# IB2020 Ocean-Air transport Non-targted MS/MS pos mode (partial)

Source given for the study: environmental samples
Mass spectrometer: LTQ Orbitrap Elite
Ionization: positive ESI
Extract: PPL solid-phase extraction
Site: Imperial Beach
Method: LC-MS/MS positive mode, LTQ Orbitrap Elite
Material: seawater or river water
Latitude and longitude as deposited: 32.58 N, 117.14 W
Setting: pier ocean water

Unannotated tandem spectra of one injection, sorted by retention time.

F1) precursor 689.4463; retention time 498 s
| m/z | rel. int. |
|---|---|
| 689.4417 | 100 |

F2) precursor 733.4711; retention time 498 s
| m/z | rel. int. |
|---|---|
| 733.4682 | 100 |
| 733.6306 | 3 |

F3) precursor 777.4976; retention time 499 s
| m/z | rel. int. |
|---|---|
| 777.4935 | 100 |
| 777.6697 | 3 |

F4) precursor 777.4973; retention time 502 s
| m/z | rel. int. |
|---|---|
| 777.4935 | 100 |
| 777.6150 | 4 |
| 777.6700 | 4 |

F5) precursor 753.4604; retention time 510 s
| m/z | rel. int. |
|---|---|
| 52.8984 | 2 |
| 56.9666 | 2 |
| 58.9312 | 2 |
| 89.0594 | 4 |
| 91.0523 | 2 |
| 176.9217 | 2 |
| 184.0727 | 10 |
| 205.1217 | 3 |
| 366.6790 | 2 |
| 385.9607 | 4 |
| 437.2336 | 3 |
| 481.8156 | 2 |
| 500.1012 | 2 |
| 592.0354 | 2 |
| 631.6558 | 2 |
| 641.1511 | 2 |
| 736.1735 | 2 |
| 753.4603 | 100 |

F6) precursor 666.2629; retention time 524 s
| m/z | rel. int. |
|---|---|
| 104.1065 | 20 |
| 184.0727 | 100 |
| 520.3351 | 3 |

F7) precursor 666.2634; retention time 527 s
| m/z | rel. int. |
|---|---|
| 104.1064 | 36 |
| 184.0726 | 100 |
| 520.3351 | 5 |
| 538.3485 | 4 |

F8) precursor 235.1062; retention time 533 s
| m/z | rel. int. |
|---|---|
| 111.0533 | 18 |
| 151.0388 | 47 |
| 235.1058 | 100 |

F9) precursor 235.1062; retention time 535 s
| m/z | rel. int. |
|---|---|
| 111.0532 | 16 |
| 151.0385 | 44 |
| 235.1055 | 100 |

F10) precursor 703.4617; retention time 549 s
| m/z | rel. int. |
|---|---|
| 86.0966 | 1 |
| 104.1064 | 6 |
| 184.0729 | 16 |
| 540.3058 | 1 |
| 703.4589 | 100 |

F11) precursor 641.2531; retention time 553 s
| m/z | rel. int. |
|---|---|
| 367.1115 | 5 |
| 455.1630 | 10 |
| 499.3582 | 4 |
| 513.3382 | 100 |
| 514.3407 | 5 |
| 561.3954 | 23 |

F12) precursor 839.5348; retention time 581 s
| m/z | rel. int. |
|---|---|
| 839.5307 | 100 |
| 839.6666 | 4 |
| 839.7300 | 4 |

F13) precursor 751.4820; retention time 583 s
| m/z | rel. int. |
|---|---|
| 751.4794 | 100 |
| 751.5989 | 3 |
| 751.6478 | 3 |

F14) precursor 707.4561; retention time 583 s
| m/z | rel. int. |
|---|---|
| 707.4526 | 100 |

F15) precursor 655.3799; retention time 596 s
| m/z | rel. int. |
|---|---|
| 323.0858 | 4 |
| 367.1120 | 9 |
| 411.1385 | 6 |
| 455.1642 | 55 |
| 456.1675 | 12 |
| 487.3585 | 4 |
| 513.3745 | 12 |
| 514.3776 | 4 |
| 531.3832 | 3 |
| 549.3126 | 3 |
| 557.4010 | 3 |
| 575.4112 | 79 |
| 576.4146 | 36 |
| 577.4181 | 5 |
| 637.3660 | 7 |
| 638.3708 | 3 |
| 655.3773 | 100 |

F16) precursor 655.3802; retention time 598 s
| m/z | rel. int. |
|---|---|
| 323.0859 | 5 |
| 367.1118 | 11 |
| 411.1379 | 6 |
| 455.1642 | 55 |
| 456.1673 | 10 |
| 487.3596 | 5 |
| 513.3751 | 11 |
| 514.3787 | 4 |
| 527.3539 | 7 |
| 528.3580 | 3 |
| 549.3154 | 3 |
| 557.4014 | 3 |
| 575.4113 | 84 |
| 576.4146 | 28 |
| 577.4178 | 4 |
| 637.3672 | 7 |
| 638.3699 | 3 |
| 655.3775 | 100 |

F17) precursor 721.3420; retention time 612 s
| m/z | rel. int. |
|---|---|
| 89.0595 | 1 |
| 124.9994 | 2 |
| 133.0860 | 1 |
| 169.0256 | 1 |
| 459.2169 | 1 |
| 521.1598 | 1 |
| 601.3894 | 3 |
| 602.3891 | 1 |
| 685.4440 | 1 |
| 686.4453 | 1 |
| 721.3384 | 100 |

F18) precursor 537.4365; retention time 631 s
| m/z | rel. int. |
|---|---|
| 76.9812 | 5 |
| 87.9743 | 5 |
| 116.9529 | 5 |
| 267.8720 | 5 |
| 277.0165 | 5 |
| 323.0861 | 36 |
| 330.8697 | 6 |
| 334.1421 | 5 |
| 362.4394 | 5 |
| 395.3121 | 12 |
| 457.3479 | 100 |
| 519.3046 | 11 |

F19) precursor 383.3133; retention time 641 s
| m/z | rel. int. |
|---|---|
| 382.1215 | 1 |
| 383.1314 | 2 |
| 383.2770 | 10 |
| 383.3127 | 100 |

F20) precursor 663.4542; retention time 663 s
| m/z | rel. int. |
|---|---|
| 55.0523 | 4 |
| 57.0272 | 4 |
| 103.0067 | 4 |
| 125.1112 | 4 |
| 153.0224 | 4 |
| 154.8471 | 4 |
| 207.8960 | 4 |
| 274.0824 | 4 |
| 439.2024 | 19 |
| 458.0927 | 4 |
| 474.3063 | 4 |
| 484.2994 | 4 |
| 495.2639 | 100 |
| 551.3275 | 35 |
| 607.3779 | 7 |
| 625.8109 | 4 |
| 636.6480 | 4 |
| 663.4626 | 53 |

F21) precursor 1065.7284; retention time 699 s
| m/z | rel. int. |
|---|---|
| 1065.7211 | 100 |
| 1066.0011 | 4 |

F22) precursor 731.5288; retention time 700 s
| m/z | rel. int. |
|---|---|
| 730.5621 | 2 |
| 731.5256 | 100 |

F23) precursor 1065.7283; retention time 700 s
| m/z | rel. int. |
|---|---|
| 79.9427 | 2 |
| 104.8872 | 2 |
| 159.0017 | 2 |
| 162.1193 | 2 |
| 166.9640 | 2 |
| 214.0455 | 2 |
| 229.2046 | 2 |
| 294.6826 | 2 |
| 317.2943 | 2 |
| 495.5316 | 2 |
| 567.8590 | 2 |
| 615.9749 | 2 |
| 671.5906 | 2 |
| 850.4846 | 2 |
| 1065.7133 | 100 |

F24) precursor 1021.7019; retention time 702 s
| m/z | rel. int. |
|---|---|
| 1021.6962 | 100 |
| 1021.8815 | 4 |
| 1021.9611 | 3 |

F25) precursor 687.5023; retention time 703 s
| m/z | rel. int. |
|---|---|
| 66.9641 | 3 |
| 80.0398 | 3 |
| 89.0591 | 3 |
| 191.1667 | 3 |
| 195.0992 | 6 |
| 264.7990 | 3 |
| 285.7777 | 4 |
| 299.1165 | 3 |
| 348.0195 | 3 |
| 402.9576 | 3 |
| 405.2215 | 12 |
| 422.2949 | 3 |
| 493.3842 | 3 |
| 515.3708 | 19 |
| 545.7507 | 3 |
| 545.8781 | 3 |
| 562.8484 | 5 |
| 687.4996 | 100 |

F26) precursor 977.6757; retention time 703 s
| m/z | rel. int. |
|---|---|
| 977.6716 | 100 |
| 977.8477 | 3 |
| 977.9213 | 3 |

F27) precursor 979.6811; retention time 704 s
| m/z | rel. int. |
|---|---|
| 60.9153 | 1 |
| 70.9305 | 2 |
| 95.9739 | 1 |
| 107.0089 | 1 |
| 148.8244 | 2 |
| 152.8494 | 1 |
| 156.0319 | 2 |
| 192.7998 | 2 |
| 231.0935 | 2 |
| 241.0150 | 2 |
| 327.8289 | 2 |
| 381.7907 | 2 |
| 599.3978 | 2 |
| 662.2677 | 2 |
| 690.9381 | 2 |
| 925.9693 | 2 |
| 971.0991 | 2 |
| 979.6774 | 100 |

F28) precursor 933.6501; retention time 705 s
| m/z | rel. int. |
|---|---|
| 933.6457 | 100 |
| 933.8788 | 3 |

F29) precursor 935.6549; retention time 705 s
| m/z | rel. int. |
|---|---|
| 933.6464 | 100 |
| 933.8029 | 4 |
| 933.8791 | 4 |
| 935.6522 | 85 |

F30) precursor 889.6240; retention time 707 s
| m/z | rel. int. |
|---|---|
| 889.6196 | 100 |
| 889.7678 | 4 |
| 889.8367 | 4 |

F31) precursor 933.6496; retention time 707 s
| m/z | rel. int. |
|---|---|
| 59.9031 | 1 |
| 60.0494 | 1 |
| 69.9150 | 1 |
| 95.9291 | 1 |
| 105.8659 | 1 |
| 152.0268 | 1 |
| 156.0303 | 1 |
| 168.8667 | 1 |
| 225.8105 | 1 |
| 241.7366 | 1 |
| 243.9435 | 1 |
| 371.9907 | 1 |
| 425.4689 | 1 |
| 511.8075 | 1 |
| 520.5413 | 1 |
| 741.4712 | 1 |
| 812.4656 | 1 |
| 933.6450 | 100 |

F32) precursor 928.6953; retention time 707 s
| m/z | rel. int. |
|---|---|
| 55.9497 | 4 |
| 64.0458 | 6 |
| 120.1046 | 5 |
| 130.8309 | 5 |
| 182.8453 | 5 |
| 185.9377 | 4 |
| 201.0995 | 5 |
| 253.2497 | 5 |
| 263.1051 | 5 |
| 331.2171 | 5 |
| 349.0339 | 7 |
| 398.3377 | 5 |
| 679.9968 | 7 |
| 873.0927 | 5 |
| 892.6315 | 21 |
| 893.6351 | 100 |
| 894.6489 | 21 |
| 895.6264 | 6 |

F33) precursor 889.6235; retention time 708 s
| m/z | rel. int. |
|---|---|
| 889.6196 | 100 |
| 889.7668 | 4 |
| 889.8369 | 4 |

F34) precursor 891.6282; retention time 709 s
| m/z | rel. int. |
|---|---|
| 889.6206 | 11 |
| 891.6263 | 100 |

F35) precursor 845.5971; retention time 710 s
| m/z | rel. int. |
|---|---|
| 845.5931 | 100 |

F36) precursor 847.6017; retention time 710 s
| m/z | rel. int. |
|---|---|
| 845.5928 | 100 |
| 847.5987 | 84 |

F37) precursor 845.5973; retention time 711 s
| m/z | rel. int. |
|---|---|
| 845.5934 | 100 |
| 845.7293 | 5 |
| 845.7950 | 4 |

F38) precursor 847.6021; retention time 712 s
| m/z | rel. int. |
|---|---|
| 646.4089 | 1 |
| 847.5986 | 100 |

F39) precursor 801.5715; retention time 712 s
| m/z | rel. int. |
|---|---|
| 801.5673 | 100 |
| 801.6938 | 4 |
| 801.7527 | 3 |

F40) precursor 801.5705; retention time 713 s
| m/z | rel. int. |
|---|---|
| 801.5673 | 100 |

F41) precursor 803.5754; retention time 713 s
| m/z | rel. int. |
|---|---|
| 801.5671 | 100 |
| 803.5729 | 91 |

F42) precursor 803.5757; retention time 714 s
| m/z | rel. int. |
|---|---|
| 801.5665 | 26 |
| 803.5729 | 100 |

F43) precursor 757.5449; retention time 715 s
| m/z | rel. int. |
|---|---|
| 557.3643 | 1 |
| 757.5419 | 100 |

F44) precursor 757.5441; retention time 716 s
| m/z | rel. int. |
|---|---|
| 757.5422 | 100 |

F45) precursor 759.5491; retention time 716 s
| m/z | rel. int. |
|---|---|
| 757.5415 | 58 |
| 759.5473 | 100 |

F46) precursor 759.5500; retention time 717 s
| m/z | rel. int. |
|---|---|
| 757.5417 | 56 |
| 759.5478 | 100 |

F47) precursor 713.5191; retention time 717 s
| m/z | rel. int. |
|---|---|
| 513.3377 | 1 |
| 713.5150 | 100 |

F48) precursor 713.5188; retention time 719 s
| m/z | rel. int. |
|---|---|
| 713.5156 | 100 |

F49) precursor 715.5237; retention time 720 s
| m/z | rel. int. |
|---|---|
| 714.5189 | 100 |
| 714.6255 | 4 |
| 714.6746 | 3 |
| 715.5217 | 92 |
| 715.6279 | 3 |
| 715.6790 | 3 |

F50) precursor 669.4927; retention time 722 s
| m/z | rel. int. |
|---|---|
| 669.4906 | 100 |

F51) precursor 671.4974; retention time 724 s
| m/z | rel. int. |
|---|---|
| 470.3120 | 1 |
| 671.4951 | 100 |

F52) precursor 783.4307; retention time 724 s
| m/z | rel. int. |
|---|---|
| 270.9857 | 11 |
| 273.1798 | 9 |
| 329.0272 | 5 |
| 555.2200 | 100 |
| 556.2233 | 26 |
| 557.2204 | 4 |
| 783.4286 | 45 |

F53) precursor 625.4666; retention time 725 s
| m/z | rel. int. |
|---|---|
| 625.4633 | 100 |

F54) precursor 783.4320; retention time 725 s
| m/z | rel. int. |
|---|---|
| 270.9852 | 12 |
| 273.1793 | 10 |
| 329.0266 | 5 |
| 555.2192 | 100 |
| 556.2225 | 26 |
| 557.2203 | 4 |
| 783.4273 | 44 |

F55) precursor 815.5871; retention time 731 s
| m/z | rel. int. |
|---|---|
| 534.4274 | 1 |
| 536.3250 | 1 |
| 602.1031 | 1 |
| 615.4045 | 3 |
| 616.4033 | 1 |
| 815.5836 | 100 |

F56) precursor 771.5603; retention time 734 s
| m/z | rel. int. |
|---|---|
| 104.1066 | 3 |
| 132.1015 | 1 |
| 571.3792 | 3 |
| 572.3821 | 1 |
| 771.5572 | 100 |

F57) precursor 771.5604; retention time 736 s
| m/z | rel. int. |
|---|---|
| 104.1064 | 2 |
| 132.1012 | 1 |
| 571.3796 | 3 |
| 572.3825 | 1 |
| 771.5567 | 100 |

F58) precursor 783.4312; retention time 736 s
| m/z | rel. int. |
|---|---|
| 270.9854 | 11 |
| 273.1796 | 10 |
| 329.0270 | 5 |
| 555.2196 | 100 |
| 556.2230 | 29 |
| 557.2209 | 5 |
| 783.4276 | 44 |

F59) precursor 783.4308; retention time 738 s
| m/z | rel. int. |
|---|---|
| 270.9852 | 13 |
| 273.1793 | 12 |
| 329.0266 | 7 |
| 555.2192 | 100 |
| 556.2225 | 30 |
| 557.2206 | 6 |
| 783.4193 | 34 |

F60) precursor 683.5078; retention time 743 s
| m/z | rel. int. |
|---|---|
| 483.3281 | 1 |
| 683.5048 | 100 |
